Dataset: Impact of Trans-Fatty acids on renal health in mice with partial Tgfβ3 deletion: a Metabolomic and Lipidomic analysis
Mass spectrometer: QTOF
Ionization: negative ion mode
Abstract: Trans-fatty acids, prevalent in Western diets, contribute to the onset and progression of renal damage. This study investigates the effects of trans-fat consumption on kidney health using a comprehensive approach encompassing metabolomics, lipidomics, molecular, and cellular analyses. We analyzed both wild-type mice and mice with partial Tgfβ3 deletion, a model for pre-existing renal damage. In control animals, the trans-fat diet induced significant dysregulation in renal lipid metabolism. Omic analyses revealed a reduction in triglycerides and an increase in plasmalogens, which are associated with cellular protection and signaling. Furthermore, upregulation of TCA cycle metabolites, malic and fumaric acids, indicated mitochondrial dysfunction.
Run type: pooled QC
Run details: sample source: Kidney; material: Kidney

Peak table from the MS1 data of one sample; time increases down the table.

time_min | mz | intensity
30.79 | 188.947 | 1.7e3
30.79 | 328.981 | 1.3e3
30.81 | 166.923 | 1.2e3
30.81 | 674.956 | 1.0e3
30.81 | 550.800 | 9.9e2
30.83 | 459.002 | 1.9e3
30.83 | 337.865 | 1.3e3
30.83 | 278.909 | 1.2e3
30.83 | 233.946 | 1.1e3
30.83 | 376.950 | 1.1e3
30.84 | 598.006 | 1.1e3
30.86 | 299.935 | 2.8e3
30.86 | 321.893 | 1.1e3
30.86 | 806.065 | 1.1e3
30.88 | 880.085 | 1.1e3
30.89 | 233.940 | 1.1e3
30.89 | 291.887 | 1.1e3
30.89 | 352.923 | 1.0e3
30.91 | 573.790 | 1.2e3
30.91 | 365.889 | 1.2e3
30.91 | 225.897 | 1.1e3
30.91 | 732.047 | 1.1e3
30.91 | 128.933 | 1.1e3
30.94 | 275.905 | 1.9e3
30.96 | 722.952 | 1.2e3
30.96 | 216.871 | 9.9e2
30.96 | 840.953 | 9.9e2
30.98 | 255.938 | 1.0e3
30.99 | 148.950 | 1.2e3
30.99 | 204.891 | 1.2e3
30.99 | 455.792 | 1.0e3
30.99 | 340.985 | 1.0e3
30.99 | 512.971 | 9.8e2
31.01 | 533.020 | 1.5e3
31.01 | 449.970 | 1.3e3
31.01 | 480.880 | 1.3e3
31.01 | 988.931 | 1.2e3
31.01 | 312.172 | 1.1e3
31.01 | 598.850 | 9.9e2
31.03 | 466.829 | 1.1e3
31.03 | 61.989 | 1.0e3
31.03 | 662.959 | 1.0e3
31.03 | 413.000 | 1.0e3
31.04 | 254.936 | 3.4e3
31.04 | 152.897 | 2.5e3
31.04 | 293.987 | 2.3e3
31.08 | 91.022 | 1.3e3
31.08 | 88.933 | 1.3e3
31.08 | 225.915 | 1.2e3
31.09 | 162.839 | 3.3e3
31.09 | 788.943 | 2.4e3
31.09 | 329.029 | 2.0e3
31.09 | 236.951 | 1.6e3
31.09 | 814.098 | 1.1e3
31.09 | 276.899 | 1.0e3
31.11 | 366.906 | 2.3e3
31.11 | 738.947 | 2.1e3
31.11 | 606.038 | 2.1e3
31.11 | 117.936 | 1.2e3
31.11 | 310.861 | 1.1e3
31.13 | 266.151 | 1.3e3
31.13 | 291.882 | 1.2e3
31.13 | 392.883 | 1.1e3
31.13 | 954.103 | 1.1e3
31.13 | 384.863 | 9.9e2
31.14 | 258.983 | 1.1e3
31.16 | 148.953 | 1.4e3
31.16 | 157.931 | 1.0e3
31.18 | 303.862 | 1.1e3
31.18 | 890.951 | 1.1e3
31.18 | 147.894 | 1.0e3
31.18 | 134.988 | 9.9e2
31.19 | 532.019 | 3.0e3
31.19 | 448.974 | 1.2e3
31.19 | 217.953 | 1.2e3
31.21 | 305.862 | 1.4e3
31.21 | 233.939 | 1.0e3
31.23 | 353.858 | 1.3e3
31.24 | 248.883 | 1.3e3
31.26 | 362.943 | 1.1e3
31.28 | 303.914 | 1.2e3
31.28 | 618.783 | 1.1e3
31.29 | 688.951 | 1.9e3
31.29 | 134.989 | 1.1e3
31.29 | 676.792 | 1.0e3
31.29 | 352.924 | 1.0e3
31.33 | 404.858 | 1.1e3
31.33 | 305.914 | 9.9e2
31.34 | 339.876 | 1.6e3
31.34 | 116.986 | 1.3e3
31.34 | 148.949 | 1.3e3
31.34 | 303.883 | 1.2e3
31.36 | 291.884 | 1.2e3
31.36 | 152.978 | 1.1e3
31.38 | 204.955 | 1.5e3
31.39 | 236.951 | 1.4e3
31.39 | 297.901 | 1.1e3
31.41 | 84.939 | 1.1e3
31.43 | 128.933 | 1.0e3
31.43 | 144.923 | 9.9e2
31.44 | 310.964 | 1.5e3
31.44 | 672.955 | 1.0e3
31.46 | 276.897 | 1.4e3
31.46 | 308.906 | 1.2e3
31.46 | 392.880 | 1.2e3
31.46 | 116.929 | 1.1e3
31.48 | 353.858 | 1.2e3
31.51 | 248.884 | 1.4e3
31.51 | 148.952 | 1.1e3
31.51 | 266.151 | 1.1e3
31.53 | 248.886 | 1.4e3
31.54 | 157.931 | 1.4e3
31.54 | 413.000 | 1.0e3
31.54 | 888.117 | 1.0e3
31.56 | 171.875 | 1.1e3
31.58 | 119.932 | 1.3e3
31.58 | 128.997 | 1.2e3
31.58 | 573.791 | 1.1e3
31.58 | 550.799 | 1.0e3
31.59 | 505.803 | 1.5e3
31.59 | 545.970 | 9.8e2
31.61 | 98.939 | 1.8e3
31.61 | 225.915 | 1.2e3
31.61 | 822.945 | 1.1e3
31.61 | 216.871 | 1.1e3
31.63 | 305.862 | 1.6e3
31.63 | 352.923 | 1.1e3
31.63 | 562.968 | 9.9e2
31.64 | 268.983 | 1.0e3
31.64 | 805.070 | 9.9e2
31.66 | 130.888 | 2.7e3
31.66 | 482.814 | 1.7e3
31.66 | 151.894 | 1.1e3
31.68 | 166.994 | 2.6e3
31.68 | 170.871 | 2.2e3
31.68 | 204.955 | 1.5e3
31.68 | 233.938 | 1.0e3
31.68 | 398.911 | 9.8e2
31.69 | 336.865 | 2.5e3
31.69 | 97.947 | 1.2e3
31.69 | 489.828 | 1.0e3
31.71 | 310.963 | 1.5e3
31.71 | 278.909 | 1.2e3
31.71 | 296.991 | 1.1e3
31.71 | 1049.934 | 1.1e3
31.71 | 201.893 | 1.1e3
31.73 | 274.864 | 1.3e3
31.73 | 453.788 | 1.2e3
31.73 | 363.926 | 1.1e3
31.74 | 180.913 | 2.0e3
31.74 | 250.982 | 1.3e3
31.74 | 656.030 | 1.1e3
31.76 | 888.937 | 2.1e3
31.76 | 123.005 | 1.6e3
31.78 | 148.954 | 1.3e3
31.78 | 376.948 | 1.1e3
31.78 | 344.978 | 1.1e3
31.79 | 236.928 | 1.3e3
31.79 | 256.935 | 1.2e3
31.81 | 295.989 | 1.3e3
31.81 | 225.897 | 1.2e3
31.83 | 233.931 | 1.1e3
31.84 | 336.877 | 1.9e3
31.84 | 219.951 | 1.4e3
31.84 | 418.848 | 1.0e3
31.84 | 404.855 | 1.0e3
31.86 | 512.972 | 9.9e2
31.88 | 365.889 | 1.3e3
31.89 | 185.925 | 1.0e3
31.93 | 84.939 | 1.0e3
31.94 | 232.892 | 1.0e3
31.98 | 474.192 | 1.1e3
32.01 | 303.913 | 1.0e3
32.03 | 91.022 | 1.3e3
32.08 | 336.861 | 2.2e3
32.14 | 226.966 | 2.8e3
32.14 | 362.943 | 1.6e3
32.14 | 233.930 | 1.2e3
32.14 | 371.901 | 1.1e3
32.14 | 219.965 | 1.1e3
32.18 | 439.888 | 1.2e3
32.19 | 452.922 | 1.6e3
32.19 | 598.852 | 1.5e3
32.19 | 393.894 | 1.3e3
32.19 | 532.865 | 1.3e3
32.21 | 666.837 | 1.3e3
32.21 | 136.894 | 1.0e3
32.24 | 316.948 | 3.6e3
32.24 | 734.823 | 1.1e3
32.26 | 462.878 | 2.2e3
32.26 | 656.882 | 1.1e3
32.26 | 432.182 | 1.0e3
32.26 | 339.867 | 9.9e2
32.28 | 520.909 | 1.9e3
32.29 | 398.887 | 2.3e3
32.29 | 588.896 | 1.5e3
32.29 | 748.779 | 1.1e3
32.29 | 736.824 | 1.0e3
32.31 | 384.935 | 2.3e3
32.31 | 678.794 | 1.6e3
